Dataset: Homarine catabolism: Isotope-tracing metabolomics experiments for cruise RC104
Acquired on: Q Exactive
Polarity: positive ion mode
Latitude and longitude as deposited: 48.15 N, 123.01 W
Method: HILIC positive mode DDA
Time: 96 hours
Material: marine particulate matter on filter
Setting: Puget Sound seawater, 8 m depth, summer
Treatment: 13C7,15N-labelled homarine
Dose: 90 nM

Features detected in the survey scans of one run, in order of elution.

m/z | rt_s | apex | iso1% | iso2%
219.0223 | 776 | 2.8e4 | - | -
260.0525 | 776 | 1.7e4 | - | -
277.1389 | 778 | 2.3e4 | - | -
625.1143 | 778 | 1.5e4 | - | -
85.0289 | 778 | 1.1e4 | - | -
335.0633 | 778 | 9.1e3 | - | -
110.0602 | 778 | 8.7e3 | - | -
338.0897 | 779 | 1.4e4 | - | -
254.0270 | 779 | 1.3e4 | - | -
121.0682 | 779 | 1.1e4 | - | -
180.1089 | 779 | 1.0e4 | - | -
97.0845 | 779 | 7.8e3 | - | -
325.0425 | 780 | 4.3e4 | - | -
81.5210 | 780 | 1.4e4 | - | -
238.0140 | 780 | 8.9e3 | - | -
180.0726 | 780 | 8.3e3 | - | -
95.0495 | 782 | 2.8e4 | - | -
203.0063 | 782 | 1.2e4 | - | -
147.0076 | 782 | 9.4e3 | - | -
99.0406 | 782 | 9.0e3 | - | -
310.0350 | 782 | 8.6e3 | - | -
217.1067 | 782 | 7.9e3 | - | -
384.4022 | 782 | 7.9e3 | - | -
251.0508 | 783 | 2.1e4 | - | -
174.0241 | 783 | 1.9e4 | - | -
317.0228 | 783 | 1.7e4 | - | -
98.0603 | 783 | 9.2e3 | - | -
141.0062 | 783 | 9.0e3 | - | -
123.0151 | 785 | 7.7e3 | - | -
457.1866 | 786 | 2.0e4 | - | -
440.1156 | 786 | 1.8e4 | - | -
274.0337 | 786 | 1.2e4 | - | -
115.0600 | 786 | 1.2e4 | - | -
117.1023 | 786 | 9.5e3 | - | -
333.0003 | 786 | 9.5e3 | - | -
267.0284 | 786 | 8.6e3 | - | -
124.0062 | 789 | 2.2e4 | - | -
215.0877 | 789 | 1.6e4 | - | -
106.0525 | 789 | 1.1e4 | - | -
123.3941 | 789 | 9.5e3 | - | -
142.1225 | 789 | 9.3e3 | - | -
262.1505 | 790 | 1.9e4 | - | -
234.1444 | 790 | 1.8e4 | - | -
442.1994 | 790 | 1.5e4 | - | -
275.1708 | 790 | 1.4e4 | - | -
178.1224 | 790 | 1.3e4 | - | -
167.0430 | 790 | 8.4e3 | - | -
130.1338 | 790 | 8.1e3 | - | -
153.0504 | 790 | 8.0e3 | - | -
375.1154 | 790 | 7.9e3 | - | -
348.0697 | 792 | 1.7e4 | - | -
141.0219 | 792 | 8.2e3 | - | -
340.2670 | 793 | 2.1e4 | - | -
398.0690 | 793 | 1.5e4 | - | -
342.0691 | 793 | 8.1e3 | - | -
349.0537 | 794 | 5.7e4 | 17 | -
141.0002 | 794 | 5.4e4 | - | -
303.1769 | 794 | 3.9e4 | 14 | -
324.0585 | 796 | 3.6e4 | - | -
289.1613 | 796 | 1.6e4 | - | -
357.0550 | 796 | 1.6e4 | - | -
204.1340 | 796 | 9.6e3 | - | -
410.0253 | 796 | 9.1e3 | - | -
414.0465 | 796 | 8.8e3 | - | -
178.0822 | 796 | 8.1e3 | - | -
164.6117 | 796 | 8.0e3 | - | -
308.1157 | 797 | 1.6e4 | - | -
334.0890 | 797 | 1.6e4 | - | -
215.0878 | 797 | 1.3e4 | - | -
398.9668 | 797 | 8.8e3 | - | -
295.1354 | 797 | 8.4e3 | - | -
246.0484 | 798 | 1.9e4 | - | -
106.0526 | 798 | 1.3e4 | - | -
195.0876 | 798 | 7.9e3 | - | -
368.9571 | 800 | 9.1e3 | - | -
262.0259 | 800 | 8.7e3 | - | -
113.0711 | 800 | 7.7e3 | - | -
199.0412 | 801 | 6.6e4 | - | -
261.1553 | 801 | 1.8e4 | - | -
357.0425 | 801 | 1.5e4 | - | -
184.0293 | 801 | 1.4e4 | - | -
412.9468 | 801 | 1.4e4 | - | -
154.0047 | 801 | 1.1e4 | - | -
163.5242 | 801 | 8.2e3 | - | -
141.0002 | 804 | 4.6e4 | - | -
76.0762 | 804 | 1.8e4 | - | -
152.0565 | 804 | 1.3e4 | - | -
95.0859 | 804 | 7.9e3 | - | -
95.0495 | 805 | 2.9e4 | - | -
393.6548 | 805 | 1.4e4 | 65 | -
276.1549 | 805 | 1.0e4 | - | -
316.0436 | 805 | 7.9e3 | - | -
318.1116 | 807 | 5.4e4 | - | -
304.1610 | 807 | 2.3e4 | - | -
83.0160 | 807 | 2.3e4 | - | -
232.1401 | 807 | 1.9e4 | - | -
546.2747 | 807 | 1.0e4 | - | -
106.0525 | 807 | 9.2e3 | - | -
205.0220 | 808 | 1.9e4 | - | -
396.3941 | 808 | 1.2e4 | - | -
